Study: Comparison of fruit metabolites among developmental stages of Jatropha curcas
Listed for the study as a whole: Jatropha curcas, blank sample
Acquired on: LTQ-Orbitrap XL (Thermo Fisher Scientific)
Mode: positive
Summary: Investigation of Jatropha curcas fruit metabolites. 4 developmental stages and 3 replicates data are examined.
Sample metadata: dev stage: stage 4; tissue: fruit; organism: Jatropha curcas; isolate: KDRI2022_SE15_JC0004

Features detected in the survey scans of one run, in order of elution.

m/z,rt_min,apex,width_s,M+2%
840.697,19.40,4.3e4,7,-
765.183,19.43,1.7e5,9,-
857.973,19.43,9.8e4,16,-
1037.105,19.43,5.1e4,14,-
508.546,19.46,9.7e4,16,-
543.207,19.46,7.3e4,8,-
1241.727,19.46,5.0e4,7,-
975.071,19.49,2.7e5,16,14
537.048,19.49,2.4e5,16,-
331.154,19.49,2.1e5,10,-
524.521,19.49,1.8e5,16,-
998.148,19.49,1.2e5,16,22
1023.053,19.49,1.2e5,16,14
783.102,19.49,1.0e5,14,-
992.576,19.49,9.0e4,14,-
965.069,19.49,4.8e4,10,-
978.051,19.49,4.3e4,16,-
992.049,19.52,7.9e4,16,-
1286.457,19.52,6.5e4,16,-
558.255,19.52,5.9e4,9,-
858.976,19.52,5.1e4,16,-
783.035,19.54,7.1e4,18,-
451.123,19.54,4.4e4,7,-
245.186,19.57,3.7e5,7,-
121.122,19.57,3.4e5,76,-
1111.111,19.60,3.3e5,13,23
227.164,19.60,3.1e5,9,-
209.154,19.60,1.5e5,9,-
829.073,19.60,8.8e4,16,-
616.059,19.60,7.8e4,11,-
639.083,19.63,1.4e5,11,-
799.063,19.63,9.2e4,13,-
603.532,19.63,7.8e4,9,-
1133.093,19.63,7.6e4,11,-
869.329,19.63,6.9e4,7,-
1149.067,19.63,5.4e4,9,-
1222.101,19.63,5.3e4,11,-
1317.087,19.63,4.6e4,7,-
1170.148,19.63,4.2e4,11,-
307.092,19.66,1.6e5,9,-
955.069,19.66,5.0e4,9,-
1316.835,19.66,4.6e4,7,-
460.312,19.69,5.4e4,8,-
373.128,19.69,5.0e4,10,-
432.280,19.69,5.0e4,8,-
619.093,19.69,4.3e4,19,-
195.065,19.72,4.3e5,8,-
387.201,19.72,1.4e5,10,-
400.218,19.72,1.1e5,10,-
549.254,19.72,9.9e4,8,-
357.118,19.72,9.4e4,8,-
177.055,19.72,7.4e4,8,-
374.145,19.72,7.2e4,8,-
207.138,19.72,5.4e4,10,-
225.149,19.72,4.4e4,10,-
281.138,19.76,5.0e5,8,-
1129.122,19.76,4.0e5,12,20
225.076,19.76,2.4e5,10,-
977.111,19.76,2.3e5,17,16
470.184,19.76,1.5e5,8,-
421.203,19.76,1.5e5,8,-
625.064,19.76,9.2e4,21,-
245.175,19.76,8.4e4,10,-
207.065,19.76,5.4e4,8,-
267.180,19.76,5.0e4,19,-
1240.113,19.76,4.9e4,17,-
331.154,19.79,1.5e5,12,-
558.255,19.79,1.1e5,8,-
1189.180,19.79,8.3e4,15,-
407.228,19.79,8.0e4,10,-
1151.104,19.79,6.6e4,14,20
361.165,19.79,5.2e4,13,-
1167.078,19.79,4.8e4,15,-
604.551,19.79,4.6e4,12,-
193.086,19.79,4.6e4,10,-
452.198,19.85,1.3e5,7,-
507.113,19.85,8.6e4,9,-
637.104,19.85,8.1e4,21,-
312.238,19.85,5.3e4,17,-
193.143,19.89,6.1e4,39,-
815.094,19.89,5.2e4,9,-
177.034,19.92,4.0e5,50,-
587.137,19.92,1.1e5,9,-
322.568,19.92,1.1e5,7,-
238.201,19.92,1.0e5,27,-
296.035,19.92,6.5e4,9,-
630.203,19.92,5.8e4,7,-
1092.490,19.92,5.7e4,7,-
330.554,19.92,4.5e4,9,-
635.119,19.92,4.4e4,7,-
317.138,19.95,7.2e4,9,-
603.111,19.95,6.5e4,7,-
543.208,19.95,5.7e4,9,-
411.951,19.95,5.4e4,71,-
359.229,19.98,4.4e5,9,-
1115.107,19.98,2.4e5,11,-
1302.155,19.98,1.8e5,11,24
1285.128,19.98,1.4e5,9,19
563.234,19.98,9.5e4,9,-
235.174,19.98,4.9e4,46,-
373.128,19.98,4.7e4,7,-
725.208,20.01,1.4e5,9,-
235.175,20.01,6.8e4,48,-
867.213,20.04,3.8e5,13,13
605.150,20.04,2.5e5,10,-
437.108,20.04,8.8e4,8,-
622.177,20.04,5.5e4,10,-
356.192,20.04,4.6e4,8,-
371.206,20.07,2.7e5,10,-
439.181,20.07,1.7e5,10,-
299.076,20.07,1.3e5,10,-
456.207,20.07,1.0e5,12,-
531.171,20.07,8.2e4,8,-
307.102,20.07,6.9e4,10,-
548.197,20.07,5.7e4,8,-
406.243,20.07,4.3e4,8,-
130.008,20.10,2.5e5,144,-
357.118,20.10,5.9e4,8,-
833.104,20.10,5.1e4,13,-
1013.272,20.10,4.6e4,24,-
989.130,20.14,2.9e5,22,12
993.082,20.14,5.5e4,22,-
339.107,20.17,1.9e5,11,-
147.044,20.17,1.2e5,13,-
1155.277,20.17,1.2e5,13,27
380.181,20.17,7.7e4,8,-
387.128,20.17,7.6e4,10,-
369.118,20.17,7.1e4,10,-
335.134,20.20,3.4e5,8,-
523.217,20.20,2.7e5,8,-
370.171,20.20,2.3e5,9,-
177.112,20.20,2.0e5,9,-
331.154,20.20,1.7e5,9,-
353.144,20.20,1.6e5,9,-
563.210,20.20,1.3e5,8,-
183.102,20.20,1.1e5,9,-
565.186,20.20,8.5e4,8,-
505.207,20.20,7.6e4,8,-
207.102,20.20,7.5e4,9,-
1123.678,20.20,7.1e4,39,20
290.091,20.20,7.1e4,9,-
611.192,20.20,6.6e4,8,-
411.700,20.20,6.2e4,28,-
586.286,20.20,5.5e4,8,-
373.244,20.20,5.3e4,11,-
546.053,20.20,5.2e4,19,-
579.184,20.20,4.6e4,9,-
409.071,20.20,4.5e4,9,-
493.207,20.20,4.3e4,9,-
482.184,20.23,6.7e4,7,-
819.089,20.23,5.5e4,22,-
633.072,20.23,5.3e4,14,-
1009.056,20.23,4.6e4,19,-
323.113,20.26,9.8e4,9,-
205.137,20.26,7.1e4,10,-
341.123,20.26,6.2e4,11,-
619.093,20.26,5.9e4,7,-
512.195,20.26,5.2e4,7,-
245.175,20.26,4.6e4,7,-
572.234,20.29,1.7e5,9,-
439.307,20.29,7.9e4,7,-
1175.228,20.29,5.1e4,7,-
476.307,20.29,4.4e4,9,-
206.131,20.32,1.1e5,9,-
131.049,20.32,9.9e4,9,-
205.138,20.32,9.5e4,9,-
1331.233,20.32,6.2e4,9,-
434.202,20.35,6.6e4,12,-
1127.106,20.40,4.4e5,10,16
624.057,20.40,1.5e5,14,-
603.543,20.40,1.3e5,14,-
632.043,20.40,1.1e5,14,-
279.170,20.40,7.4e4,9,-
616.068,20.40,6.6e4,10,-
1238.096,20.40,6.5e4,14,-
1373.466,20.40,4.5e4,14,-
1186.144,20.40,4.4e4,16,-
746.393,20.43,1.7e5,9,-
1149.088,20.43,1.7e5,14,19
1109.096,20.43,1.4e5,12,22
1165.062,20.43,9.1e4,12,21
1172.164,20.43,5.6e4,10,-
1257.129,20.43,4.3e4,12,-
339.108,20.46,3.7e5,10,-
319.152,20.46,2.9e5,9,-
478.225,20.46,2.0e5,9,-
439.181,20.46,9.0e4,9,-
915.979,20.46,7.2e4,10,-
570.225,20.46,6.9e4,7,-
456.208,20.46,5.1e4,10,-
331.154,20.49,1.7e5,10,-
389.217,20.49,1.7e5,9,-
523.217,20.49,1.6e5,9,-
422.145,20.49,9.1e4,7,-
505.207,20.49,7.6e4,7,-
183.102,20.49,7.1e4,9,-
563.210,20.49,6.1e4,9,-
207.102,20.49,5.7e4,9,-
209.154,20.49,5.6e4,10,-
1155.277,20.49,4.4e4,10,-
361.165,20.49,4.4e4,19,-
412.218,20.52,3.2e5,10,-
482.184,20.52,2.7e5,9,-
419.149,20.52,5.0e4,7,-
290.091,20.52,4.8e4,10,-
295.102,20.52,4.7e4,9,-
512.711,20.55,1.1e5,9,-
1034.466,20.55,6.0e4,9,-
374.229,20.55,4.4e4,9,-
572.234,20.58,2.8e5,9,-
829.073,20.58,2.5e5,14,-
323.113,20.58,1.7e5,11,-
264.544,20.58,1.4e5,11,-
341.123,20.58,1.0e5,9,-
590.114,20.58,9.2e4,9,-
471.090,20.58,8.5e4,12,-
660.393,20.58,8.4e4,9,-
468.081,20.58,6.9e4,7,-
272.530,20.58,6.4e4,9,-
235.175,20.58,6.3e4,32,-
921.167,20.58,5.1e4,7,-
332.218,20.58,4.9e4,9,-
1016.122,20.61,8.2e4,16,-
357.118,20.61,8.2e4,11,-
235.186,20.61,5.9e4,75,-
959.101,20.64,3.9e5,9,12
387.129,20.64,1.1e5,9,-
831.090,20.64,9.0e4,20,-
834.099,20.64,7.8e4,39,-
731.161,20.67,4.8e5,9,10
595.166,20.67,1.9e5,9,-
1147.152,20.67,9.3e4,11,-
1122.127,20.67,6.6e4,18,22
397.169,20.70,5.7e4,7,-
415.198,20.70,4.5e4,36,-
197.081,20.73,7.0e4,9,-
411.700,20.73,6.3e4,29,-
177.034,20.76,4.0e5,32,-
434.202,20.76,9.9e4,10,-
218.102,20.76,9.4e4,10,-
1123.678,20.76,9.0e4,31,24
302.207,20.79,2.9e5,10,-
849.761,20.79,1.5e5,8,-
1274.138,20.79,7.3e4,8,-
1118.723,20.79,6.2e4,45,-
179.013,20.79,5.4e4,95,-
207.985,20.79,4.6e4,26,-
225.148,20.82,9.6e4,8,-
422.238,20.82,6.2e4,6,-
207.138,20.82,6.1e4,8,-
520.333,20.82,5.2e4,9,-
470.129,20.82,4.6e4,7,-
651.286,20.82,4.4e4,9,-
686.323,20.82,4.3e4,13,-
177.034,20.86,3.7e5,70,-
111.117,20.86,3.6e5,6,-
323.112,20.86,1.1e5,9,-
283.081,20.86,9.7e4,7,-
316.223,20.86,8.5e4,9,-
529.703,20.86,8.1e4,9,-
669.296,20.86,5.9e4,13,-
997.079,20.89,4.7e5,15,14
572.234,20.89,1.7e5,9,-
1184.128,20.89,1.4e5,15,22
473.107,20.89,5.0e4,7,-
1089.069,20.89,4.6e4,18,-
491.118,20.92,3.6e5,11,-
381.184,20.92,1.2e5,7,-
508.145,20.92,7.5e4,11,-
588.265,20.92,6.1e4,7,-
449.093,20.92,5.6e4,11,-
167.013,20.92,5.5e4,34,-
1034.465,20.92,5.4e4,9,-
449.120,20.92,5.4e4,11,-
449.124,20.92,5.1e4,9,-
897.209,20.95,1.3e5,7,-
147.138,20.95,6.7e4,11,-
211.096,20.95,6.2e4,9,-
921.167,20.95,4.9e4,7,-
339.107,20.95,4.4e4,14,-
801.080,20.98,4.6e5,11,10
412.218,20.98,3.2e5,11,-
373.113,20.98,1.9e5,9,-
197.081,20.98,1.8e5,9,-
988.129,20.98,1.3e5,9,-
390.139,20.98,1.2e5,9,-
355.102,20.98,1.1e5,11,-
422.145,20.98,4.7e4,9,-
383.206,21.00,4.7e5,9,-
414.517,21.00,1.6e5,7,-
1417.186,21.00,9.4e4,11,36
789.115,21.00,7.7e4,9,-
806.141,21.00,6.9e4,7,-
235.175,21.00,5.2e4,36,-
771.104,21.00,5.1e4,9,-
584.197,21.00,4.7e4,9,-
265.143,21.04,3.0e5,10,-
279.170,21.06,3.0e5,9,-
412.174,21.06,8.5e4,7,-
305.066,21.06,5.4e4,9,-
369.118,21.06,4.5e4,10,-
815.094,21.06,4.3e4,19,-
404.514,21.09,8.1e4,9,-
365.160,21.09,5.1e4,9,-
864.308,21.12,5.0e4,26,-
1155.101,21.12,4.8e4,12,-
218.102,21.15,1.6e5,11,-
881.207,21.15,5.8e4,7,-
793.331,21.15,4.8e4,9,-
375.144,21.18,9.9e4,11,-
1294.454,21.18,7.5e4,35,-
451.160,21.18,6.6e4,7,-
235.175,21.18,5.3e4,59,-
537.197,21.18,5.2e4,11,-
524.532,21.18,5.0e4,32,-
984.132,21.18,4.6e4,16,-
797.084,21.21,1.9e5,11,-
545.547,21.21,9.2e4,35,-
1021.037,21.21,6.2e4,34,-
1028.122,21.21,4.3e4,30,-
799.027,21.24,9.0e4,19,-
537.057,21.24,7.0e4,32,-
1014.143,21.24,6.9e4,34,18
532.519,21.24,5.3e4,28,-
553.032,21.24,4.6e4,23,-
619.093,21.27,4.3e5,16,7
991.067,21.27,2.4e5,37,-
1007.040,21.27,1.8e5,33,-
863.305,21.27,1.2e5,28,-
515.527,21.27,9.6e4,35,-
806.141,21.27,9.3e4,16,-
1029.085,21.27,7.6e4,21,-
517.538,21.27,7.1e4,25,-
435.201,21.27,4.8e4,9,-
477.248,21.30,1.6e5,9,-
799.094,21.30,6.7e4,28,-
1099.107,21.30,5.5e4,33,-
769.089,21.33,1.7e5,11,-
252.087,21.33,7.1e4,16,-
956.137,21.33,4.6e4,9,-
799.104,21.33,4.4e4,23,-
1080.075,21.36,1.0e5,37,15
545.046,21.39,2.0e5,35,-
357.227,21.39,8.1e4,9,-
307.001,21.42,4.8e4,33,-
943.105,21.45,9.0e4,16,-
181.086,21.48,7.3e4,9,-
508.145,21.50,2.8e5,11,-
473.108,21.50,2.4e5,11,-
213.112,21.50,9.1e4,9,-
561.082,21.50,7.6e4,9,-
147.044,21.50,7.1e4,11,-
1476.223,21.50,5.8e4,7,-
147.043,21.50,4.8e4,11,-
323.113,21.50,4.5e4,11,-
1289.175,21.50,4.5e4,9,-
1271.165,21.50,4.4e4,7,-
315.195,21.53,1.2e5,9,-
297.185,21.53,1.1e5,9,-
356.222,21.53,5.9e4,9,-
512.285,21.53,5.6e4,7,-
588.265,21.53,5.4e4,9,-
513.100,21.53,4.6e4,9,-
487.242,21.56,2.1e5,7,-
491.286,21.56,1.3e5,9,-
305.065,21.56,1.0e5,9,-
658.237,21.56,6.9e4,7,-
1184.128,21.56,6.6e4,12,-
799.035,21.56,6.5e4,26,-
211.097,21.56,4.3e4,16,-
897.221,21.59,3.4e5,7,-
997.079,21.59,2.2e5,10,19
825.357,21.59,1.6e5,9,-
435.201,21.59,9.0e4,9,-
597.182,21.59,4.5e4,9,-
346.656,21.62,9.1e4,10,-
971.340,21.65,4.6e4,12,-
349.149,21.65,4.5e4,7,-
295.093,21.68,1.0e5,10,-
375.170,21.68,7.7e4,7,-
415.198,21.68,5.1e4,17,-
344.255,21.68,4.4e4,8,-
369.118,21.70,1.7e5,10,-
307.103,21.70,1.5e5,8,-
398.164,21.70,1.2e5,8,-
398.186,21.70,1.1e5,8,-
410.202,21.73,1.2e5,10,-
404.155,21.73,8.1e4,8,-
235.185,21.73,7.1e4,38,-
336.192,21.76,5.6e4,7,-
755.073,21.76,5.3e4,15,-
188.128,21.82,3.8e5,10,-
170.118,21.82,2.2e5,8,-
579.171,21.82,6.6e4,13,-
233.186,21.82,6.0e4,8,-
313.155,21.82,5.4e4,7,-
219.123,21.82,5.0e4,14,-
859.342,21.85,3.7e5,7,11
163.075,21.85,2.9e5,8,-
504.208,21.85,2.6e5,7,-
